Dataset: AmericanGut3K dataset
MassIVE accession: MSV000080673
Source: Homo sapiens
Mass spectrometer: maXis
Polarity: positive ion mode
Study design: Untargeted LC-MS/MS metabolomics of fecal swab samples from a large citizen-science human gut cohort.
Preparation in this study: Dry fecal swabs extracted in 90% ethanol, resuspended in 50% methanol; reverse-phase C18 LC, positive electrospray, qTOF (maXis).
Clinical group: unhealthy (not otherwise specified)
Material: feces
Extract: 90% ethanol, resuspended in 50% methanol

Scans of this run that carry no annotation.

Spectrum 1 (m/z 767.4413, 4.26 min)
80.056 : 4
89.061 : 7
99.082 : 4
120.067 : 4
133.083 : 5
143.085 : 4
166.078 : 4
177.118 : 6
188.105 : 5
199.131 : 9
200.147 : 4
205.160 : 5
285.005 : 5
345.133 : 4
649.174 : 5
710.747 : 4
756.382 : 4
763.424 : 4
764.451 : 5
765.175 : 4
765.425 : 4
767.441 : 100

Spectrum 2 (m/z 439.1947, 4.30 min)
105.069 : 8
109.086 : 6
117.094 : 10
119.088 : 8
130.077 : 8
133.089 : 9
141.093 : 7
177.110 : 8
178.124 : 7
212.053 : 8
219.086 : 7
219.111 : 6
224.017 : 8
254.051 : 7
294.814 : 7
303.168 : 8
319.149 : 26
377.033 : 9
379.169 : 23
422.893 : 7
437.165 : 24
439.197 : 100

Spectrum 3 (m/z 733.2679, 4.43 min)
88.046 : 8
143.105 : 45
149.023 : 8
177.111 : 17
223.128 : 10
243.138 : 8
307.193 : 10
309.193 : 14
317.083 : 9
341.069 : 9
351.152 : 12
387.101 : 8
387.126 : 10
429.122 : 14
490.008 : 10
531.347 : 8
580.146 : 12
596.003 : 8
648.203 : 11
677.160 : 8
730.628 : 8
733.274 : 100

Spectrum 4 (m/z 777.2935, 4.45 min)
103.029 : 5
143.107 : 8
161.096 : 5
177.109 : 5
215.128 : 4
243.155 : 5
281.096 : 6
305.064 : 4
336.197 : 5
347.271 : 4
369.190 : 5
385.100 : 5
429.118 : 6
437.021 : 6
458.262 : 5
473.132 : 5
575.374 : 5
717.921 : 5
718.250 : 5
740.161 : 6
744.440 : 6
777.294 : 100

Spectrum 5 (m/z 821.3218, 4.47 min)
133.085 : 6
155.099 : 6
191.057 : 6
193.052 : 11
199.088 : 8
206.839 : 6
237.067 : 8
238.083 : 7
285.144 : 8
430.126 : 13
437.333 : 6
659.652 : 7
681.705 : 9
716.231 : 6
720.982 : 7
800.345 : 10
802.607 : 6
806.442 : 6
817.366 : 12
818.308 : 6
818.511 : 7
821.323 : 100

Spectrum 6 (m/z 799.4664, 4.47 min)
87.045 : 6
131.068 : 6
133.088 : 6
143.107 : 12
166.091 : 6
173.097 : 6
201.109 : 6
239.082 : 6
245.026 : 6
284.994 : 7
321.111 : 7
326.970 : 6
349.041 : 8
386.090 : 7
429.115 : 11
455.024 : 6
455.223 : 8
473.142 : 9
501.204 : 6
561.184 : 6
703.294 : 6
799.464 : 100

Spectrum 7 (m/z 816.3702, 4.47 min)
115.050 : 34
133.085 : 33
211.131 : 35
226.982 : 29
237.075 : 30
237.187 : 29
277.029 : 28
361.200 : 45
385.094 : 91
386.099 : 46
402.025 : 29
429.119 : 49
448.239 : 39
473.149 : 27
526.249 : 31
535.304 : 29
597.289 : 27
758.176 : 30
787.946 : 29
799.343 : 29
813.311 : 57
816.365 : 100

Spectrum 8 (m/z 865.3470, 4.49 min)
102.067 : 5
121.007 : 4
173.075 : 6
202.991 : 4
237.079 : 10
241.997 : 6
281.096 : 4
297.144 : 6
451.231 : 4
485.776 : 4
503.235 : 4
507.279 : 5
530.001 : 4
605.229 : 4
650.207 : 5
668.939 : 4
809.248 : 6
809.606 : 5
820.281 : 5
836.840 : 7
861.405 : 12
865.350 : 100

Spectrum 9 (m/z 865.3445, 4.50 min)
80.055 : 6
133.086 : 6
219.071 : 7
244.223 : 7
279.081 : 7
325.030 : 6
373.166 : 7
386.095 : 8
393.913 : 8
421.146 : 6
445.140 : 8
474.166 : 8
583.002 : 8
611.103 : 7
722.571 : 6
774.861 : 9
785.051 : 7
806.982 : 7
821.692 : 9
821.740 : 6
861.397 : 11
865.357 : 100

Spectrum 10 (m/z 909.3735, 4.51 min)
107.067 : 6
113.963 : 8
202.132 : 6
221.093 : 6
221.926 : 7
256.999 : 6
261.113 : 6
265.164 : 6
281.104 : 6
319.186 : 7
419.248 : 9
430.122 : 8
459.813 : 7
507.269 : 6
535.332 : 9
546.916 : 6
581.670 : 7
606.226 : 6
653.354 : 6
719.823 : 12
905.411 : 15
909.369 : 100

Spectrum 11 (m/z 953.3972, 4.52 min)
231.056 : 5
233.067 : 5
237.010 : 7
237.077 : 18
371.114 : 8
386.094 : 5
474.153 : 9
539.277 : 5
615.022 : 8
622.023 : 5
630.309 : 7
681.452 : 5
682.310 : 5
749.545 : 7
789.164 : 6
841.020 : 6
876.040 : 6
893.302 : 7
930.277 : 7
949.444 : 22
950.448 : 13
953.404 : 100

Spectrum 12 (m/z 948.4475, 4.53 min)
193.049 : 69
281.108 : 37
393.153 : 37
429.115 : 100
443.203 : 35
464.035 : 39
471.259 : 41
475.139 : 44
576.961 : 37
603.272 : 38
621.281 : 49
642.978 : 46
675.329 : 38
681.333 : 39
684.376 : 39
701.197 : 45
706.931 : 41
714.321 : 61
851.537 : 41
853.583 : 55
931.411 : 68
933.513 : 37

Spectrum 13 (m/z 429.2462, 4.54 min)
79.054 : 4
107.087 : 5
128.985 : 4
133.086 : 3
143.106 : 7
164.868 : 3
175.145 : 4
182.039 : 3
188.113 : 3
191.142 : 5
229.136 : 3
237.148 : 3
260.876 : 4
275.162 : 3
283.322 : 3
287.101 : 3
287.174 : 3
407.152 : 3
409.206 : 3
424.196 : 3
427.164 : 3
429.251 : 100

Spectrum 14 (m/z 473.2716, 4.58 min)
135.081 : 4
182.122 : 6
189.040 : 4
191.962 : 3
221.098 : 3
235.893 : 4
239.159 : 5
267.095 : 4
270.083 : 3
276.998 : 3
288.151 : 4
303.128 : 3
329.104 : 4
331.166 : 5
370.829 : 3
399.030 : 4
408.108 : 4
426.095 : 3
463.456 : 5
470.331 : 4
471.257 : 4
473.270 : 100

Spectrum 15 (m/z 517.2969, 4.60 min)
87.044 : 4
143.107 : 3
159.084 : 5
166.089 : 3
175.106 : 3
178.117 : 3
212.055 : 2
227.158 : 3
235.793 : 3
271.903 : 3
285.158 : 3
357.149 : 4
383.209 : 4
391.249 : 2
395.096 : 3
413.156 : 3
439.918 : 3
454.918 : 3
469.771 : 3
489.253 : 3
512.796 : 3
517.298 : 100

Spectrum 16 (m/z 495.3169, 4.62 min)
109.102 : 5
113.099 : 5
147.117 : 5
152.113 : 5
169.123 : 100
170.122 : 5
171.127 : 6
195.134 : 6
205.830 : 5
213.153 : 7
225.185 : 10
231.023 : 6
245.930 : 5
275.713 : 8
318.022 : 5
331.079 : 5
359.164 : 5
377.179 : 7
408.794 : 6
459.788 : 6
493.259 : 11
495.310 : 12

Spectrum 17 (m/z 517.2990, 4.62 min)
80.055 : 3
85.061 : 4
120.089 : 3
133.086 : 4
147.082 : 3
155.095 : 3
245.159 : 2
261.111 : 4
262.753 : 3
349.138 : 3
375.187 : 3
387.119 : 3
390.720 : 3
396.076 : 2
400.135 : 3
429.099 : 3
483.287 : 3
497.230 : 2
514.212 : 3
515.223 : 6
515.302 : 4
517.298 : 100

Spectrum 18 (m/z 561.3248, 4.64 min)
77.058 : 1
133.085 : 2
155.102 : 2
156.106 : 1
170.124 : 2
177.111 : 2
183.141 : 2
221.134 : 2
222.151 : 2
267.118 : 1
272.156 : 2
330.935 : 2
333.728 : 2
459.207 : 2
502.309 : 2
525.286 : 3
540.225 : 2
542.339 : 2
554.959 : 2
558.425 : 3
559.222 : 2
561.324 : 100

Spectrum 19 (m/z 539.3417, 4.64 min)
89.059 : 5
117.090 : 17
133.087 : 14
135.174 : 6
151.111 : 5
161.135 : 5
169.122 : 100
175.133 : 10
177.134 : 9
178.116 : 6
221.136 : 8
242.103 : 6
277.166 : 4
281.245 : 5
289.202 : 5
295.837 : 5
309.151 : 6
345.221 : 5
463.260 : 5
491.934 : 6
529.320 : 5
539.337 : 9

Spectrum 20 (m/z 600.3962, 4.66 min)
89.060 : 25
98.986 : 14
102.067 : 20
133.085 : 25
159.005 : 9
169.121 : 80
170.124 : 24
171.115 : 12
190.096 : 12
196.082 : 11
221.142 : 9
233.788 : 11
242.277 : 10
278.330 : 11
287.172 : 9
332.689 : 11
372.806 : 10
390.237 : 9
546.317 : 9
583.360 : 45
584.369 : 24
600.394 : 100

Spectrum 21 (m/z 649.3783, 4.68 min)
85.062 : 3
132.094 : 2
133.083 : 2
161.013 : 2
169.096 : 2
170.122 : 3
209.140 : 2
210.118 : 3
212.132 : 2
216.135 : 3
241.081 : 2
266.156 : 3
271.150 : 2
413.049 : 2
433.139 : 2
437.230 : 3
481.171 : 3
523.285 : 3
588.061 : 3
589.279 : 2
607.025 : 3
649.377 : 100

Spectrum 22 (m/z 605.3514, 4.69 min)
85.065 : 5
123.064 : 7
131.068 : 7
163.144 : 5
178.954 : 8
222.033 : 6
339.195 : 11
365.181 : 6
411.966 : 6
417.241 : 6
426.119 : 6
428.848 : 7
458.705 : 7
463.261 : 6
482.993 : 7
489.209 : 8
519.012 : 6
534.020 : 8
559.997 : 6
578.903 : 9
590.335 : 8
605.349 : 100

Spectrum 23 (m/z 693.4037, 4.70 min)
133.087 : 3
135.117 : 4
151.007 : 3
157.086 : 4
161.117 : 4
178.114 : 4
218.097 : 4
297.187 : 4
388.170 : 4
443.006 : 3
495.059 : 4
508.948 : 4
551.317 : 4
552.315 : 3
572.471 : 5
573.267 : 3
634.400 : 4
635.382 : 5
663.589 : 4
674.427 : 4
691.453 : 5
693.405 : 100

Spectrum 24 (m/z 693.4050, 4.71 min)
91.063 : 3
103.037 : 3
117.056 : 3
133.059 : 3
133.083 : 5
140.999 : 6
149.100 : 3
169.124 : 5
215.125 : 3
317.214 : 3
329.174 : 3
345.241 : 4
391.163 : 3
551.310 : 3
627.996 : 3
631.693 : 3
633.416 : 3
650.848 : 3
656.927 : 3
690.482 : 4
691.674 : 3
693.404 : 100

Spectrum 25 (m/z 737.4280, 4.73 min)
149.142 : 6
166.087 : 4
170.082 : 4
203.043 : 3
233.078 : 4
377.189 : 3
432.062 : 4
458.135 : 3
529.160 : 3
550.329 : 3
555.239 : 4
571.060 : 4
635.354 : 4
639.297 : 3
659.412 : 4
692.033 : 3
720.044 : 3
734.359 : 5
734.477 : 4
735.493 : 3
735.917 : 4
737.432 : 100

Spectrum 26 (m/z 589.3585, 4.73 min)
80.056 : 11
81.070 : 10
131.089 : 9
169.104 : 10
204.894 : 11
225.183 : 14
227.144 : 9
243.184 : 21
254.181 : 12
291.160 : 9
326.982 : 11
353.155 : 10
376.101 : 10
489.260 : 12
523.048 : 10
524.399 : 11
542.005 : 10
559.927 : 10
586.322 : 10
586.414 : 13
587.334 : 12
589.357 : 100

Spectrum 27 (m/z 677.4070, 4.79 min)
87.041 : 8
89.060 : 12
123.088 : 7
135.115 : 8
161.098 : 8
161.121 : 8
183.164 : 8
197.135 : 8
215.122 : 8
232.133 : 12
289.269 : 9
292.108 : 8
343.129 : 8
372.248 : 9
483.995 : 8
485.054 : 8
534.045 : 12
548.312 : 11
663.368 : 9
673.413 : 9
675.256 : 10
677.406 : 100

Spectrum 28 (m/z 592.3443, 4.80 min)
187.128 : 10
201.165 : 11
205.102 : 9
207.102 : 18
229.076 : 9
250.951 : 10
333.217 : 9
364.824 : 8
403.152 : 10
406.227 : 12
409.220 : 8
471.075 : 8
473.212 : 9
503.093 : 8
533.770 : 9
548.588 : 9
575.318 : 8
576.186 : 10
588.205 : 10
589.171 : 9
589.359 : 100
590.352 : 66

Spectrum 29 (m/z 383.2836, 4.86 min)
171.138 : 100
172.142 : 11
365.255 : 13

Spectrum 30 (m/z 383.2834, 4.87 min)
171.138 : 100
172.142 : 15
365.253 : 11
